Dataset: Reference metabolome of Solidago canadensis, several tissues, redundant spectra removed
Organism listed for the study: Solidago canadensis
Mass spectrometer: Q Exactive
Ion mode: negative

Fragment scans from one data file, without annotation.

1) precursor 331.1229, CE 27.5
331.1226 | 100
120.9957 | 47
243.1062 | 27
209.1182 | 24
71.0127 | 24
59.0126 | 21
87.0077 | 19
101.0235 | 19
161.0449 | 10
111.0078 | 10
113.0234 | 10
85.0284 | 10
83.0129 | 8
147.1175 | 7
147.0448 | 7
89.0234 | 6
73.0283 | 6
97.0286 | 6
271.0264 | 6
102.9849 | 5
151.0033 | 5
300.0276 | 4
178.9984 | 4
69.0334 | 3
299.0209 | 3
55.0176 | 3
95.0129 | 3
141.0189 | 3
99.0077 | 3
107.0132 | 3
93.0337 | 2
57.0334 | 2
191.0713 | 2
143.0340 | 2
96.9690 | 2
97.0648 | 2

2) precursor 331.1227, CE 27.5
201.0953 | 100
102.9850 | 79
71.0127 | 71
59.0126 | 58
101.0234 | 47
161.0450 | 31
85.0284 | 31
113.0235 | 27
89.0234 | 24
96.9686 | 20
73.0283 | 19
78.9579 | 18
151.0031 | 15
289.1119 | 15
300.0280 | 15
271.0251 | 14
58.9949 | 14
83.0127 | 10
299.0200 | 10
331.1191 | 9
71.0491 | 9
178.9981 | 9
119.0343 | 8
99.0078 | 8
57.0333 | 7
202.0983 | 6
95.0128 | 6
159.0295 | 6
137.0964 | 5
271.1022 | 5
120.9959 | 5
155.1071 | 4
87.0077 | 4
233.0948 | 4
163.0063 | 4
303.0519 | 4

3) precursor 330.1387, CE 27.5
330.1389 | 100
243.1063 | 76
71.0127 | 73
59.0127 | 66
89.0234 | 56
101.0235 | 43
209.1181 | 41
113.0236 | 29
120.0117 | 27
119.0343 | 27
85.0285 | 19
161.0449 | 10
147.1172 | 9
86.0236 | 9
73.0284 | 7
83.0128 | 5
244.1099 | 5
95.0129 | 5
72.9921 | 5
58.0048 | 4
57.0333 | 4
165.1279 | 4
130.0865 | 3
179.0557 | 3
99.0079 | 3
143.0343 | 3
87.0077 | 3
145.0290 | 3
93.0338 | 3
210.1219 | 2
125.0232 | 2
159.0295 | 2
97.0648 | 2
131.0341 | 2
55.0176 | 2
121.0291 | 2

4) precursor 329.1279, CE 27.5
96.9687 | 100
78.9579 | 97
233.0950 | 89
162.0557 | 17
285.1250 | 15
193.0378 | 9
134.0605 | 8
161.0476 | 8
132.0447 | 6
160.0397 | 4
234.0979 | 4
257.0942 | 3
106.0657 | 2
302.1168 | 2
82.0287 | 2
212.0720 | 2

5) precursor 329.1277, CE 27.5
78.9579 | 100
96.9686 | 94
233.0950 | 94
329.1277 | 26
234.0987 | 5
70.0304 | 3
302.1168 | 3
95.0240 | 2

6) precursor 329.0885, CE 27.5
125.0237 | 100
167.0344 | 33
97.0285 | 21
108.0208 | 18
59.0127 | 17
152.0109 | 14
123.0446 | 9
69.0334 | 4
71.0127 | 4
126.0270 | 4
149.0449 | 2

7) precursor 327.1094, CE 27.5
193.0505 | 100
134.0367 | 81
175.0397 | 46
160.0161 | 42
327.1100 | 18
149.0603 | 18
71.0127 | 11
151.0605 | 10
239.0752 | 9
132.0211 | 8
101.0235 | 8
89.0234 | 7
59.0127 | 6
194.0537 | 5
223.0436 | 4
73.0284 | 4
117.0337 | 2
135.0415 | 2
176.0433 | 2
209.0275 | 2

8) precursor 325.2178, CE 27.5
163.1123 | 100
325.2178 | 98
149.0965 | 90
183.0117 | 19
59.0126 | 8
164.1153 | 6
150.1001 | 4

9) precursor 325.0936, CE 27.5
121.0287 | 100
59.0126 | 19
71.0127 | 16
163.0760 | 12
101.0235 | 9
135.0445 | 8
89.0233 | 7
87.0078 | 6
85.0284 | 6
113.0235 | 5
73.0283 | 5
161.0241 | 4
122.0320 | 4
119.0341 | 2

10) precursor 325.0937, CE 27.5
265.0722 | 100
145.0289 | 90
163.0396 | 77
119.0495 | 67
205.0505 | 57
235.0614 | 42
161.0603 | 42
59.0127 | 28
71.0127 | 15
117.0336 | 15
133.0652 | 14
177.0556 | 13
89.0235 | 11
266.0760 | 8
113.0236 | 7
187.0397 | 7
101.0237 | 7
325.0936 | 6
146.0330 | 5
132.0574 | 5
164.0433 | 4
206.0540 | 3
121.0292 | 3
159.0443 | 2
162.0641 | 2
85.0283 | 2
120.0527 | 2

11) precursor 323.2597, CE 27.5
323.2596 | 100
305.2491 | 28
199.1337 | 17
59.0126 | 15
223.1705 | 6
101.0597 | 3
69.0334 | 3
113.0235 | 3
306.2537 | 3
71.0126 | 1
57.0333 | 1
113.0962 | 1
85.0288 | 1
137.0961 | 1
101.0234 | 1
89.0234 | 1
263.1128 | 1

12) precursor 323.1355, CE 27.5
101.0598 | 100
59.0126 | 73
263.1141 | 9
102.0634 | 2

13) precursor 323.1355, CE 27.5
59.0126 | 100
85.0283 | 5
71.0126 | 5
263.1133 | 4
113.0233 | 4
161.0449 | 3
101.0599 | 3
101.0234 | 2

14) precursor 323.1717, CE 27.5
59.0126 | 100
78.9580 | 11
96.9686 | 9
263.1494 | 4
71.0127 | 2
149.0005 | 2

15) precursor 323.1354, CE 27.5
101.0599 | 100
59.0127 | 72
263.1137 | 7
161.0451 | 3
70.9613 | 2
102.0636 | 2

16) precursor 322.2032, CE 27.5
130.0867 | 100
322.2030 | 39
128.1073 | 7
131.0901 | 3
59.0127 | 2

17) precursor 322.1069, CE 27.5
78.9580 | 100
96.9686 | 81
322.1057 | 14
59.0126 | 9
233.0949 | 5
207.0428 | 5
149.0000 | 4
80.9159 | 3
145.0288 | 3
177.0316 | 2
306.1102 | 2

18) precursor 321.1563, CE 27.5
59.0127 | 100
89.0235 | 6
71.0127 | 5
321.1563 | 4
101.0234 | 2
119.0343 | 2
113.0235 | 2

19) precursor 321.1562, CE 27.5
59.0127 | 100
78.9580 | 14
171.0061 | 4
89.0235 | 4
71.0127 | 3

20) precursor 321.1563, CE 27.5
321.1563 | 100
159.1022 | 58
59.0127 | 48
113.0964 | 25
71.0127 | 19
89.0235 | 16
101.0235 | 12
113.0236 | 6
119.0343 | 6
141.0914 | 5
85.0284 | 5
78.9579 | 5
96.9686 | 3
72.9919 | 2
160.1055 | 2
87.0076 | 2
155.1070 | 2
95.0129 | 2
73.0285 | 1
201.1140 | 1
83.0128 | 1
58.0048 | 1
179.0553 | 1
143.1072 | 1

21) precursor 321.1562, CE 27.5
59.0127 | 100
89.0234 | 64
71.0127 | 60
141.0915 | 38
101.0235 | 30
119.0342 | 25
113.0236 | 21
85.0285 | 10
179.0558 | 8
95.0130 | 5
58.0049 | 4
143.0346 | 4
72.9919 | 4
321.1560 | 4
161.0449 | 3
87.0075 | 3
131.0343 | 2
78.9582 | 2
83.0130 | 2

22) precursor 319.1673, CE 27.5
319.1671 | 100
129.1027 | 66
164.0713 | 58
171.1135 | 47
233.1662 | 31
147.0446 | 23
59.0126 | 8
91.0543 | 8
154.0862 | 7
191.0557 | 7
58.0287 | 6
275.1782 | 6
72.0080 | 5
153.1028 | 4
118.0655 | 4
255.0303 | 4
284.0300 | 4
135.0444 | 4
82.0652 | 3
256.0341 | 3
112.0758 | 3
71.0128 | 3
234.1695 | 3
283.0259 | 3
228.0394 | 2
72.9919 | 2
145.0287 | 2
172.1157 | 2
115.0394 | 2
93.0337 | 2
136.0482 | 2
192.0597 | 2
227.0353 | 2
126.0917 | 2
165.0742 | 2
277.1570 | 2

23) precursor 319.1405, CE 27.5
319.1406 | 100
59.0126 | 53
71.0127 | 33
89.0234 | 26
101.0235 | 21
139.0758 | 14
119.0343 | 12
113.0237 | 12
85.0285 | 8
72.9921 | 3
70.0675 | 2
73.0283 | 2
58.0047 | 2
95.0130 | 2
119.0494 | 2
83.0127 | 2
157.0868 | 2
87.0078 | 2
55.0176 | 2
143.0342 | 1
57.0333 | 1
163.0395 | 1

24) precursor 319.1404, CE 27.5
319.1406 | 100
59.0127 | 62
71.0127 | 41
89.0234 | 32
101.0235 | 24
139.0758 | 17
119.0342 | 13
113.0236 | 12
85.0284 | 8
72.9920 | 5
83.0127 | 3
157.0866 | 3
95.0129 | 3
58.0047 | 2
73.0282 | 2
96.9592 | 2
87.0079 | 2
55.0177 | 1
161.0453 | 1

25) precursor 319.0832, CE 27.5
163.0396 | 100
119.0495 | 88
93.0336 | 42
137.0238 | 27
155.0346 | 27
145.0289 | 22
319.0832 | 20
111.0443 | 15
117.0337 | 8
164.0430 | 5
83.0491 | 5
173.0451 | 4
120.0526 | 4
120.9957 | 3

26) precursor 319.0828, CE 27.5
163.0396 | 100
119.0495 | 91
93.0336 | 34
78.9579 | 29
96.9687 | 27
137.0238 | 26
155.0346 | 25
145.0290 | 22
319.0793 | 18
111.0443 | 12
117.0339 | 6
164.0432 | 4
120.0530 | 4
83.0492 | 4
233.0945 | 3
73.0285 | 2
173.0454 | 2

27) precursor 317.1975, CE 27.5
317.1974 | 100
59.0126 | 92
109.0649 | 10
101.0598 | 9
137.0966 | 7
83.0492 | 7
139.0758 | 4
299.1873 | 4
99.0806 | 4
95.0491 | 3
85.0285 | 2
155.1070 | 2
71.0491 | 2
96.9687 | 2

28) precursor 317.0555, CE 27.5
317.0554 | 100
80.9641 | 13
225.0073 | 11
96.9686 | 8
164.9861 | 5
94.9799 | 3
152.9856 | 3
79.9565 | 2
87.0078 | 1
125.0246 | 1
206.9976 | 1

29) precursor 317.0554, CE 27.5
317.0553 | 100
80.9641 | 38
225.0076 | 13
94.9798 | 9
164.9856 | 8
96.9686 | 7
71.0126 | 4
79.9561 | 4
152.9855 | 4
148.9908 | 3
78.9848 | 3
134.9751 | 3
78.9579 | 3
125.0237 | 2
206.9969 | 2
87.0077 | 2
150.0419 | 2
106.9798 | 2
70.0897 | 2
85.0284 | 2
101.0235 | 1
282.0848 | 1
122.9749 | 1
96.9591 | 1
73.0285 | 1
99.0078 | 1
127.0395 | 1

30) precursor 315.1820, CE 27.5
59.0126 | 100
255.1607 | 99
83.0492 | 21
145.0288 | 12
57.0334 | 11
78.9580 | 10
71.0127 | 9
273.1717 | 8
96.9686 | 8
161.0240 | 7
256.1643 | 6
115.0393 | 6
237.1503 | 5
119.0494 | 5
117.0337 | 4
97.0286 | 4
85.0649 | 4
155.1066 | 3
133.0285 | 3
183.1380 | 3
233.0937 | 3
163.1486 | 3
152.0108 | 2
287.0192 | 2

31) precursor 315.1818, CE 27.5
71.0127 | 100
101.0235 | 88
315.1836 | 88
161.0450 | 75
85.0284 | 53
59.0126 | 47
113.0236 | 45
73.0284 | 38
83.0128 | 20
99.0078 | 16
159.0294 | 12
55.0177 | 8
95.0130 | 7
89.0235 | 7
57.0334 | 7
72.9920 | 6
143.0346 | 6
87.0077 | 5
205.0351 | 5
145.0292 | 5
97.0287 | 4
125.0238 | 3
111.0080 | 2
119.0493 | 2
117.0341 | 2
75.0080 | 2
129.0190 | 2
58.0049 | 2
96.9593 | 2
133.0292 | 2

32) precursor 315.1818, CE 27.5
71.0127 | 100
101.0235 | 88
315.1836 | 88
161.0450 | 75
85.0284 | 53
59.0126 | 47
113.0236 | 45
73.0284 | 38
83.0128 | 20
99.0078 | 16
159.0294 | 12
55.0177 | 8
95.0130 | 7
89.0235 | 7
57.0334 | 7
72.9920 | 6
143.0346 | 6
87.0077 | 5
205.0351 | 5
145.0292 | 5
97.0287 | 4
125.0238 | 3
111.0080 | 2
119.0493 | 2
117.0341 | 2
75.0080 | 2
129.0190 | 2
58.0049 | 2
96.9593 | 2
133.0292 | 2

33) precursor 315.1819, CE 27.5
59.0127 | 100
315.1854 | 42
145.0289 | 40
161.0239 | 18
119.0494 | 15
109.0650 | 10
117.0335 | 9
101.0600 | 8
97.0648 | 8
163.0393 | 7
297.1714 | 6
133.0288 | 6
83.0494 | 5
137.0965 | 4
85.0285 | 4
135.0445 | 3
95.0493 | 3
139.0759 | 3
134.0365 | 3
121.0286 | 3
71.0126 | 3
71.0491 | 3
123.0442 | 3
57.0334 | 2
165.0914 | 2

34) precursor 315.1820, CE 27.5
59.0126 | 100
255.1607 | 99
83.0492 | 21
145.0288 | 12
57.0334 | 11
78.9580 | 10
71.0127 | 9
273.1717 | 8
96.9686 | 8
161.0240 | 7
256.1643 | 6
115.0393 | 6
237.1503 | 5
119.0494 | 5
117.0337 | 4
97.0286 | 4
85.0649 | 4
155.1066 | 3
133.0285 | 3
183.1380 | 3
233.0937 | 3
163.1486 | 3
152.0108 | 2
287.0192 | 2

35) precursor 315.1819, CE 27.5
71.0127 | 100
101.0235 | 56
85.0284 | 45
59.0126 | 39
113.0236 | 38
73.0283 | 29
161.0450 | 25
99.0077 | 17
89.0234 | 14
83.0128 | 12
300.0279 | 10
95.0128 | 8
55.0177 | 7
159.0292 | 7
57.0334 | 6
87.0076 | 4
119.0339 | 3
72.9920 | 3
151.0030 | 3
58.0048 | 3
125.0239 | 2
143.0345 | 2
145.0290 | 2

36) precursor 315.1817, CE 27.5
71.0127 | 100
101.0234 | 51
59.0126 | 51
85.0284 | 40
113.0236 | 39
73.0284 | 28
89.0234 | 23
161.0450 | 22
99.0079 | 12
83.0128 | 9
95.0129 | 9
119.0342 | 8
55.0177 | 7
57.0334 | 6
159.0295 | 6
300.0274 | 5
145.0291 | 4
72.9920 | 4
87.0077 | 4
143.0343 | 4
271.0235 | 3
272.0273 | 3
58.0048 | 3
244.0324 | 3
125.0237 | 2
97.0285 | 2
243.0270 | 2
119.0494 | 2

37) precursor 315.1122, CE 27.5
96.9686 | 100
78.9579 | 79
315.1124 | 44
233.0948 | 15
272.1064 | 13
83.0239 | 5
234.0977 | 3

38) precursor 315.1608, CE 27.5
315.1608 | 100
161.0239 | 34
133.0288 | 8
135.0446 | 5
134.0367 | 3
179.0346 | 3
137.0238 | 3
145.0291 | 2
162.0271 | 2
139.0395 | 1
121.0286 | 1
178.0265 | 1

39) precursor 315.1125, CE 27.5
96.9687 | 100
78.9579 | 88
315.1123 | 39
233.0950 | 20
272.1066 | 9
255.0300 | 7
83.0240 | 7
284.0327 | 6
234.0985 | 4
151.0029 | 4
283.0250 | 3
145.0285 | 3
227.0350 | 3

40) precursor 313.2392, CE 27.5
59.0126 | 100
271.2285 | 44
313.2390 | 19
253.2178 | 6
145.0289 | 4
272.2315 | 4
